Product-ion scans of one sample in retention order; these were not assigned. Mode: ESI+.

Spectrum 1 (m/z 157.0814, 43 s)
Ion m/z        INTENSITY (%)
142.086        20
140.063        20
130.071        100
128.975        20
115.859        20
108.860        20
103.059        40
99.059         20
78.038         20
62.947         17
61.941         17
58.069         20
43.022         20
41.040         17

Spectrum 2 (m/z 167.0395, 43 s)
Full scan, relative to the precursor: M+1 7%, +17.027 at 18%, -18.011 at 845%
Ion m/z        INTENSITY (%)
149.109        100
125.085        100
95.072         50
91.057         50
83.055         50
81.054         50
79.056         100
73.082         50
67.031         50
65.095         50
55.055         50
52.031         50
43.017         100
42.022         50

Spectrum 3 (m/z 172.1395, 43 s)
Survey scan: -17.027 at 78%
Ion m/z        INTENSITY (%)
109.103        25
91.058         6
83.087         6
81.073         32
79.057         6
71.052         7
69.073         7
67.054         100
65.040         6
59.050         7
58.066         6
55.057         23
43.056         9
41.039         9

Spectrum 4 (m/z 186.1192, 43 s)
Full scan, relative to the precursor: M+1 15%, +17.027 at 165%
Ion m/z        INTENSITY (%)
186.115        100
110.955        5
110.099        5
100.077        12
98.101         5
94.068         9
83.053         15
82.065         100
81.075         7
67.056         5
57.073         7
55.055         7
43.054         5
42.035         5

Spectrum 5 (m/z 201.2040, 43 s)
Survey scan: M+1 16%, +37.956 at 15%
Ion m/z        INTENSITY (%)
186.123        13
156.016        9
112.043        9
88.111         9
86.099         100
82.076         9
71.088         9
69.070         18
59.036         4
57.070         4
56.050         4
44.053         4
43.054         4
41.041         9

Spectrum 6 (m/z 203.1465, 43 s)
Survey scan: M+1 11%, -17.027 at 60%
Ion m/z        INTENSITY (%)
158.064        9
157.082        16
132.048        72
130.069        54
104.052        5
86.099         100
69.071         7
44.050         18
43.055         7

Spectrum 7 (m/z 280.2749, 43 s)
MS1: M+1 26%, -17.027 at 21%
Ion m/z        INTENSITY (%)
280.274        55
202.053        13
201.049        9
150.032        100
149.029        90
132.051        9
130.069        6
93.072         6
86.100         9
69.071         6
57.070         11

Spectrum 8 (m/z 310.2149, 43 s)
Ion m/z        INTENSITY (%)
310.213        100
280.267        25
254.146        18
236.141        18
180.068        25
152.077        25
150.026        25
149.029        31
105.074        25
99.047         18
97.070         12
81.075         12
69.071         12
57.072         31

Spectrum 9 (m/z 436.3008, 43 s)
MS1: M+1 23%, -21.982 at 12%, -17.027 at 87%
Ion m/z        INTENSITY (%)
436.303        19
376.270        26
286.865        13
265.261        32
264.200        13
247.259        19
236.826        13
155.014        100
121.103        13
98.987         13
95.093         13
83.086         19
81.073         26
72.995         13

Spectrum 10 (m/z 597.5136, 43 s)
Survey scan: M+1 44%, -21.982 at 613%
Ion m/z        INTENSITY (%)
597.510        100
365.281        5
313.287        14
311.268        25
237.226        8
203.183        8
117.077        5
95.088         11
93.074         4
91.058         4
83.085         4
81.070         5
69.073         5
57.071         4

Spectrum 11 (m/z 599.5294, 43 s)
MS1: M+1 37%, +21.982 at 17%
Ion m/z        INTENSITY (%)
599.525        100
597.510        7
367.301        3
313.285        44
311.268        3
269.242        3
239.243        4
203.185        6
119.087        3
109.102        2
95.089         5
81.070         4
71.087         5
67.056         3

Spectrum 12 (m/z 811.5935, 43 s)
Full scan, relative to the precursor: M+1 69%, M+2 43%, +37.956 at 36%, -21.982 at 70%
Ion m/z        INTENSITY (%)
654.595        4
639.537        4
625.555        32
623.507        4
622.518        35
621.509        7
600.527        4
599.529        100
386.295        4
313.285        33
311.271        5
137.133        4
72.051         4

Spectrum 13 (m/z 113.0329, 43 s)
Ion m/z        INTENSITY (%)
94.916         50
71.034         43
70.063         43
67.037         43
63.023         43
59.049         43
55.970         43
54.948         43
53.064         43
52.008         43
48.029         43
43.030         100
42.037         43
41.041         43

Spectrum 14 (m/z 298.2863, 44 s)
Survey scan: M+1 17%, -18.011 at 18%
Ion m/z        INTENSITY (%)
280.274        22
250.262        29
144.051        50
136.070        18
126.041        53
113.033        100
112.023        22
95.086         24
93.071         18
83.090         18
69.071         36
67.056         13
57.070         13
55.058         18

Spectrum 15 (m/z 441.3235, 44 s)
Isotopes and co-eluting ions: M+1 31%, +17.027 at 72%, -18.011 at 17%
Ion m/z        INTENSITY (%)
355.079        33
287.248        10
274.109        28
273.107        10
261.034        100
257.105        10
153.006        10
133.091        10
117.095        10
115.078        32
81.037         7
75.048         10
59.049         10
57.034         10

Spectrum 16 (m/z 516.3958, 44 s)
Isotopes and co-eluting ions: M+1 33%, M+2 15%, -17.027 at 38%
Ion m/z        INTENSITY (%)
249.183        59
217.189        30
191.135        74
173.127        59
147.101        30
136.065        30
133.090        100
120.081        30
117.094        74
115.075        74
99.089         30
75.047         59
73.067         30
59.051         59

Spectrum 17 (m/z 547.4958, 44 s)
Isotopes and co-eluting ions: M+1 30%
Ion m/z        INTENSITY (%)
547.496        100
237.228        9
219.217        4
137.138        3
135.118        6
123.120        4
121.107        4
109.105        4
97.102         4
95.088         10
83.087         4
81.070         5
69.071         5
67.055         4

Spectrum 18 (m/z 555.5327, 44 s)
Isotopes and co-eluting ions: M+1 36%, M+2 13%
Ion m/z        INTENSITY (%)
555.529        15
547.493        100
271.245        6

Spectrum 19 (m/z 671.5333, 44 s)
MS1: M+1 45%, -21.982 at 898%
Ion m/z        INTENSITY (%)
671.534        100
555.533        7
385.292        23
203.183        9
133.103        9
119.093        7
117.074        5
105.071        7
95.089         7
93.071         5
91.060         7
81.075         5
79.058         5
67.055         7

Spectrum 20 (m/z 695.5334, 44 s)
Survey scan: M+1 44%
Ion m/z        INTENSITY (%)
695.533        100
671.541        41
523.494        12
385.281        12
264.275        8
185.143        8
161.137        12
159.122        8
133.103        8
119.088        8
107.090        8
95.092         8
91.060         8
79.055         8

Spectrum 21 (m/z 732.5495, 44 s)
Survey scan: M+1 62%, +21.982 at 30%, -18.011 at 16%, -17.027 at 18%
Ion m/z        INTENSITY (%)
715.549        5
695.533        26
575.521        100
547.368        7
494.429        5
433.256        5
357.267        5
313.295        5
308.298        5
89.066         5
86.061         5

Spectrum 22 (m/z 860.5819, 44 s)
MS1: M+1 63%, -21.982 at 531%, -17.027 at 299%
Ion m/z        INTENSITY (%)
842.539        13
738.474        13
732.566        13
703.603        13
671.523        100
649.549        13
643.378        13
603.617        13
601.547        13
599.535        13
575.531        67
385.295        19
361.276        19
167.017        6

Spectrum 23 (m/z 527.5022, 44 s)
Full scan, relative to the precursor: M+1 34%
Ion m/z        INTENSITY (%)
527.501        100
509.479        12
318.312        4
300.298        11
282.285        6
271.245        34
254.222        2
229.238        3
227.219        2
210.194        2
144.049        2
126.041        2
113.034        5
60.046         8

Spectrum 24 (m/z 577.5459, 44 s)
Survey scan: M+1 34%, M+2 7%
Ion m/z        INTENSITY (%)
577.542        100
265.261        3
239.245        3
123.120        1
111.119        1
109.105        2
97.103         1
95.088         2
85.104         1
83.087         1
81.072         1
71.087         1
69.071         1
57.071         1

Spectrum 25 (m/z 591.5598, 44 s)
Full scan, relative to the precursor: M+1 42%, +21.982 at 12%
Ion m/z        INTENSITY (%)
591.558        11
577.542        100

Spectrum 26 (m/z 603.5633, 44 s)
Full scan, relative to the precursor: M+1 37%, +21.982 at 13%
Ion m/z        INTENSITY (%)
603.561        100
591.561        1
265.263        7
247.250        1
135.119        1
121.104        1
111.118        1
109.103        2
97.103         2
95.088         2
83.087         2
81.070         1
69.073         1
67.055         1

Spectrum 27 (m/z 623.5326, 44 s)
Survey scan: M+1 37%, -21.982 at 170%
Ion m/z        INTENSITY (%)
623.532        33
603.565        100
265.261        6

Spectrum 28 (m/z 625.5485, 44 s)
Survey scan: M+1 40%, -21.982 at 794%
Ion m/z        INTENSITY (%)
625.548        100
623.532        13
339.300        24
265.261        5
203.187        4
133.106        2
121.106        3
119.088        3
107.087        2
95.086         4
93.074         2
83.090         3
81.070         4
69.070         3

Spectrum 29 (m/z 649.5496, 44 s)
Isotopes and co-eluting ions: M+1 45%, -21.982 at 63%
Ion m/z        INTENSITY (%)
649.549        100
625.551        43
339.300        10
265.265        4
131.090        3
121.104        3
119.088        3
105.072        2
95.088         6
93.073         3
91.056         5
83.087         4
81.074         6
67.055         4

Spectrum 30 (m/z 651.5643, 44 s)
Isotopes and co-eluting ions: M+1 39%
Ion m/z        INTENSITY (%)
651.560        100
649.549        21
339.308        2
265.270        2
135.124        3
121.103        3
109.105        2
107.088        2
105.074        2
95.089         2
91.058         4
81.070         4
79.055         1
67.055         2

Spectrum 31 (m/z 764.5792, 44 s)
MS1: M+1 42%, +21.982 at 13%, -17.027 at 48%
Ion m/z        INTENSITY (%)
651.556        4
575.528        100

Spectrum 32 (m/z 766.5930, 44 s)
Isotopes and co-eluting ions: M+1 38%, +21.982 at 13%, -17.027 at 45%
Ion m/z        INTENSITY (%)
577.546        100
575.528        13

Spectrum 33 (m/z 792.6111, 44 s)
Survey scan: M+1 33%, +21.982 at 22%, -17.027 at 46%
Ion m/z        INTENSITY (%)
603.561        100
577.539        36

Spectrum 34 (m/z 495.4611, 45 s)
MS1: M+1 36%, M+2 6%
Ion m/z        INTENSITY (%)
495.464        100
211.216        22
183.188        7
123.123        13
109.105        14
97.107         5
95.087         29
85.103         14
83.087         10
81.073         14
71.088         30
69.071         10
67.055         10
57.073         16

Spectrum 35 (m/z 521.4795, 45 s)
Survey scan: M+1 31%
Ion m/z        INTENSITY (%)
521.476        100
211.214        6
135.121        5
123.118        6
121.104        9
109.103        9
97.103         7
95.087         12
85.101         6
83.088         8
81.072         9
71.088         9
69.071         6
57.070         6

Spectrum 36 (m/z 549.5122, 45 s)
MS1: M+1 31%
Ion m/z        INTENSITY (%)
549.510        100
521.479        2
265.260        2
239.245        2
211.212        3
135.119        2
123.121        2
109.103        3
97.104         3
95.087         4
85.103         2
83.088         3
81.073         3
71.087         3

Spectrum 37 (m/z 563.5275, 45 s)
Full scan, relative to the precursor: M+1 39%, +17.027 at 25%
Ion m/z        INTENSITY (%)
563.527        58
549.513        100
239.245        6
95.087         7

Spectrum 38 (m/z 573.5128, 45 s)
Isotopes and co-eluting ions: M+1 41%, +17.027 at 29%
Ion m/z        INTENSITY (%)
573.506        100
563.527        16
263.245        6
237.228        6
219.215        2
135.119        3
123.120        6
121.107        5
109.102        3
97.104         4
95.087         6
83.087         3
81.072         6
67.055         3

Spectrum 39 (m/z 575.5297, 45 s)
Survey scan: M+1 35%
Ion m/z        INTENSITY (%)
575.524        100
265.263        3
237.230        4
135.122        2
123.120        1
121.104        2
111.118        1
109.103        2
97.103         2
95.087         3
83.087         2
81.072         3
69.071         2
67.054         1

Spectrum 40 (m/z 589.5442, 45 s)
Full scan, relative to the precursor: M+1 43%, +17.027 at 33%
Ion m/z        INTENSITY (%)
589.543        18
575.531        100

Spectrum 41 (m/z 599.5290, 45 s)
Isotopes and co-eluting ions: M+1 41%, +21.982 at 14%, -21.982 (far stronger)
Ion m/z        INTENSITY (%)
589.539        54
367.298        9
313.287        100
203.187        11
123.121        11
121.103        11
119.091        9
109.103        9
107.090        9
95.086         20
93.073         9
83.087         11
81.070         15
71.085         9

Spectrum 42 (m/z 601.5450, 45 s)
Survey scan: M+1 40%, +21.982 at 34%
Ion m/z        INTENSITY (%)
601.543        100
599.525        6
319.275        1
313.285        2
265.263        4
263.252        2
135.119        2
123.125        2
109.106        2
97.100         2
95.089         5
83.086         2
81.069         2
69.074         2

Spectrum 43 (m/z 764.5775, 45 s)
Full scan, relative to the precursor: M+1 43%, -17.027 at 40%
Ion m/z        INTENSITY (%)
601.536        10
575.524        100

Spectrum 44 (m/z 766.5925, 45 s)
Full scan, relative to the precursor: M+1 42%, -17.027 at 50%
Ion m/z        INTENSITY (%)
577.542        100
575.524        8

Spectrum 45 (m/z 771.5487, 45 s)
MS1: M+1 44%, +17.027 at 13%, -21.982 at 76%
Ion m/z        INTENSITY (%)
771.546        58
577.542        100
195.010        16

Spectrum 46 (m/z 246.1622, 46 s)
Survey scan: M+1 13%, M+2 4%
Ion m/z        INTENSITY (%)
200.153        25
142.165        64
123.121        14
116.057        18
105.006        18
86.993         52
83.088         34
81.073         100
76.022         19
69.071         65
67.057         36
58.996         89
57.072         15
55.055         30

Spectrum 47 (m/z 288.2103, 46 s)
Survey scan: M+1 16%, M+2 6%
Ion m/z        INTENSITY (%)
242.202        98
184.208        91
142.163        64
101.045        47
97.102         53
95.086         45
87.028         72
83.087         78
81.073         89
76.024         47
69.072         100
67.056         69
58.995         52
55.054         53

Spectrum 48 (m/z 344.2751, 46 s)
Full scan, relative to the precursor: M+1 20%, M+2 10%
Ion m/z        INTENSITY (%)
344.276        35
298.266        48
240.275        100
116.054        17
97.103         22
95.089         17
88.079         36
87.030         34
83.087         28
81.073         59
76.024         17
70.066         17
69.070         38
67.057         33

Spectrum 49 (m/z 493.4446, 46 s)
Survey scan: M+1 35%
Ion m/z        INTENSITY (%)
493.445        100
339.305        24
211.218        16
209.192        16
135.121        16
111.121        16
109.103        35
95.087         35
85.107         16
83.087         22
81.069         16
71.089         16
67.055         20
57.071         22

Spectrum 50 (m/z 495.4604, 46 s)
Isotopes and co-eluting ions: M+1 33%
Ion m/z        INTENSITY (%)
495.460        100
493.445        13
211.212        26
183.184        11
137.136        16
109.103        23
97.103         10
95.089         41
85.103         20
83.086         12
81.072         13
71.088         31
69.069         8
57.070         19

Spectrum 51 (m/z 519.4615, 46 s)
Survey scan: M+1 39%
Ion m/z        INTENSITY (%)
519.462        100
495.457        51
339.310        19
237.232        19
209.199        19
135.121        19
123.121        32
121.106        26
95.089         19
83.088         13
81.072         19
69.074         13
67.059         19
55.057         13

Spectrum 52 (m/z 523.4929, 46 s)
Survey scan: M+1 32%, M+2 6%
Ion m/z        INTENSITY (%)
523.490        100
239.245        14
211.210        11
123.120        6
111.119        6
109.103        12
97.102         6
95.086         17
85.104         12
83.087         6
81.070         12
71.089         17
69.069         8
57.072         16

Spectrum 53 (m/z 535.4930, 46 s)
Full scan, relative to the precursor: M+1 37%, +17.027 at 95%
Ion m/z        INTENSITY (%)
535.491        100
523.493        71
363.298        25
281.063        26
211.210        13
149.138        13
147.071        17
137.138        13
109.100        13
95.086         13
85.104         13
83.086         13
81.072         13
71.087         17

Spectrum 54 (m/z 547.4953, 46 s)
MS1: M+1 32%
Ion m/z        INTENSITY (%)
547.496        100
237.232        11
219.217        4
149.135        4
135.121        10
121.104        5
111.121        5
109.102        4
97.106         6
95.089         7
83.088         8
81.072         5
69.070         5
67.055         8

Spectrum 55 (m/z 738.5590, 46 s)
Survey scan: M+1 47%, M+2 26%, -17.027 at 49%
Ion m/z        INTENSITY (%)
549.510        100
547.489        27

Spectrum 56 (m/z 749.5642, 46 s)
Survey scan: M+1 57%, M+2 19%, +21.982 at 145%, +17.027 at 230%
Ion m/z        INTENSITY (%)
651.581        9
623.538        7
597.520        4
577.538        100
576.529        4
566.520        4
549.510        71
475.296        4
420.341        4
340.300        4
339.303        7
314.278        4
313.285        9
81.069         4

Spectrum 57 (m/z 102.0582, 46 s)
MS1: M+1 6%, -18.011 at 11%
Ion m/z        INTENSITY (%)
84.048         18
74.027         100
60.047         5
56.052         82
46.029         8
44.051         11
43.019         23
41.041         8

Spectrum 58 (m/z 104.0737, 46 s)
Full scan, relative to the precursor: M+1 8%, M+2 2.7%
Ion m/z        INTENSITY (%)
44.050         100

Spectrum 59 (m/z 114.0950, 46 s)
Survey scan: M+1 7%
Ion m/z        INTENSITY (%)
85.869         12
79.053         25
77.043         12
71.074         12
69.070         38
68.050         12
67.059         12
55.058         25
53.041         12
49.964         12
44.016         100
43.054         38
42.035         12
41.040         38

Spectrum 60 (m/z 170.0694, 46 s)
Ion m/z        INTENSITY (%)
153.051        80
143.071        60
116.053        100
106.974        40
93.067         40
86.081         20
84.082         40
81.021         20
72.083         20
70.030         20
65.038         20
59.956         20
59.053         20
43.020         20

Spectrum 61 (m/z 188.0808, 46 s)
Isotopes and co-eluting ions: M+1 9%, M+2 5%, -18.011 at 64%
Ion m/z        INTENSITY (%)
170.069        94
152.060        66
140.058        43
139.047        100
107.075        25
106.074        6
99.028         57
87.027         9
85.013         9
80.050         6
65.038         12
58.995         9
53.042         6
44.977         6

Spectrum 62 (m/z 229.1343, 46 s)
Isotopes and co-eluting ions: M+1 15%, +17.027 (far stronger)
Ion m/z        INTENSITY (%)
182.092        100
166.168        100
139.054        100
130.090        100
93.066         50
92.063         50
81.073         100
72.082         100
70.069         100
68.057         50
67.041         50
54.953         50
46.985         50
44.054         50

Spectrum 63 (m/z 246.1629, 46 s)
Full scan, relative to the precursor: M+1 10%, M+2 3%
Ion m/z        INTENSITY (%)
200.158        17
142.161        45
116.056        17
101.043        17
88.021         21
86.994         46
83.088         27
81.072         100
76.023         27
69.073         52
67.056         33
58.995         48
55.058         36
41.040         13

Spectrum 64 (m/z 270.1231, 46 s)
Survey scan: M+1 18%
Ion m/z        INTENSITY (%)
242.124        14
175.106        14
131.073        23
107.081        9
103.041        14
89.060         36
87.045         100
85.030         9
83.087         9
81.072         9
55.036         5
45.034         28
43.020         5
41.039         5

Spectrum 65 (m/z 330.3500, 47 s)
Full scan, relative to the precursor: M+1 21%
Ion m/z        INTENSITY (%)
330.352        100
312.338        8
286.323        1
106.087        6
102.093        2
88.076         5
85.104         1
71.085         2
70.068         3
57.070         3
44.050         1
43.054         1

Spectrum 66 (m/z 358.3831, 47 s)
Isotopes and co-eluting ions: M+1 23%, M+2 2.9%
Ion m/z        INTENSITY (%)
358.382        100
340.368        6
330.352        12
314.353        1
312.338        1
131.076        1
106.089        3
102.094        2
89.062         1
88.079         3
87.045         2
71.085         1
70.067         2
57.071         1

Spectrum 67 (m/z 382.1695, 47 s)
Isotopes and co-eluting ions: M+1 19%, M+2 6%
Ion m/z        INTENSITY (%)
358.384        100
340.376        4
314.353        6

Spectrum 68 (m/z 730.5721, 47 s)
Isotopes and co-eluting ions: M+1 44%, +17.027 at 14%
Ion m/z        INTENSITY (%)
730.571        53
184.081        100

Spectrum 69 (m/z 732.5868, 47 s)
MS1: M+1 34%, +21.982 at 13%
Ion m/z        INTENSITY (%)
732.586        64
184.081        100

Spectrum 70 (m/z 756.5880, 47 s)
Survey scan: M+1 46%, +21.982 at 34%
Ion m/z        INTENSITY (%)
756.587        81
746.604        11
184.081        100

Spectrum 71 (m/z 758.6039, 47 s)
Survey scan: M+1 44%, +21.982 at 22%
Ion m/z        INTENSITY (%)
758.606        82
184.081        100

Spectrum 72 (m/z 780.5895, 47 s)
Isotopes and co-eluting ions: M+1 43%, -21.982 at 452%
Ion m/z        INTENSITY (%)
780.587        89
758.603        64
184.081        100

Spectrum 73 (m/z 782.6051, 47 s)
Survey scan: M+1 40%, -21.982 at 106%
Ion m/z        INTENSITY (%)
782.602        100
780.583        8
184.081        99

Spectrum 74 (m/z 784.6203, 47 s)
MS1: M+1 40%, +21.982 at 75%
Ion m/z        INTENSITY (%)
784.617        100
782.606        15
184.081        83

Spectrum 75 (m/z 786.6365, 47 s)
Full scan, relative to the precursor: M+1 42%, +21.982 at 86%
Ion m/z        INTENSITY (%)
786.633        100
784.617        8
184.081        92

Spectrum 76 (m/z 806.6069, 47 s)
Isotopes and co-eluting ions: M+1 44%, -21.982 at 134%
Ion m/z        INTENSITY (%)
806.605        100
786.637        30
184.081        85

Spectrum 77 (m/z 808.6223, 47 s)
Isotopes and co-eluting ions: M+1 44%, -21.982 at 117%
Ion m/z        INTENSITY (%)
808.622        100
806.605        7
184.081        79

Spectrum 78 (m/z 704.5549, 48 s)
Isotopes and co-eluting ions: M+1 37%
Ion m/z        INTENSITY (%)
704.554        35
184.081        100

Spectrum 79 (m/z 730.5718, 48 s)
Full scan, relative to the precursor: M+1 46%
Ion m/z        INTENSITY (%)
730.570        56
184.081        100

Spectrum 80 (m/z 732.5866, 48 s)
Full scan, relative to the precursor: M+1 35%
Ion m/z        INTENSITY (%)
732.585        71
730.567        5
184.089        100

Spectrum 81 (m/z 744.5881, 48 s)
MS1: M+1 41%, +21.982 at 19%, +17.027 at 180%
Ion m/z        INTENSITY (%)
744.586        45
732.585        86
184.081        100

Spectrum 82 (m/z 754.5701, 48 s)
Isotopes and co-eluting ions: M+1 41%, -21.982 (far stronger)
Ion m/z        INTENSITY (%)
754.570        100
746.604        25
695.496        9
571.489        3
184.081        56

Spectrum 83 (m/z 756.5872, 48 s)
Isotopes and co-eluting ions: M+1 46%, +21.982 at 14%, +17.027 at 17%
Ion m/z        INTENSITY (%)
756.587        76
754.570        9
184.081        100

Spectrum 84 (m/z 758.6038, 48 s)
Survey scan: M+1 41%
Ion m/z        INTENSITY (%)
758.602        67
184.081        100

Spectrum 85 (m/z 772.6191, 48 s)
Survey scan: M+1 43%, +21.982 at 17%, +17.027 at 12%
Ion m/z        INTENSITY (%)
772.616        27
758.606        100
184.081        91

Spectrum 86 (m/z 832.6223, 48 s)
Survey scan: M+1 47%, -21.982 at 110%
Ion m/z        INTENSITY (%)
832.623        100
772.616        9
184.079        59

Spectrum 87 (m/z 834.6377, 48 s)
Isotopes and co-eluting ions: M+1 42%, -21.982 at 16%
Ion m/z        INTENSITY (%)
834.636        100
832.619        11
184.081        65

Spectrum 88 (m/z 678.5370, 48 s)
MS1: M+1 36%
Ion m/z        INTENSITY (%)
678.541        29
184.081        100

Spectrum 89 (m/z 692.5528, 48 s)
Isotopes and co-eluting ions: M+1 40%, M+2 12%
Ion m/z        INTENSITY (%)
692.553        33
184.081        100

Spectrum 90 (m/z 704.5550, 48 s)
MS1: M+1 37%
Ion m/z        INTENSITY (%)
704.551        67
184.081        100

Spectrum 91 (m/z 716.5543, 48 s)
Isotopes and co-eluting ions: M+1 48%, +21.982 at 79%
Ion m/z        INTENSITY (%)
704.551        85
575.524        11
184.081        100

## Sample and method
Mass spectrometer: ABI Sciex 6600 TripleTOF
Run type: pooled QC
Sample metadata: material: Breast cancer cells; chromatography: Reversed phase; ACQUITY UPLC BEH Amide (100 x 2.1mm,1.7um); treatment: quality control; sample source: MCF-7 cell
Data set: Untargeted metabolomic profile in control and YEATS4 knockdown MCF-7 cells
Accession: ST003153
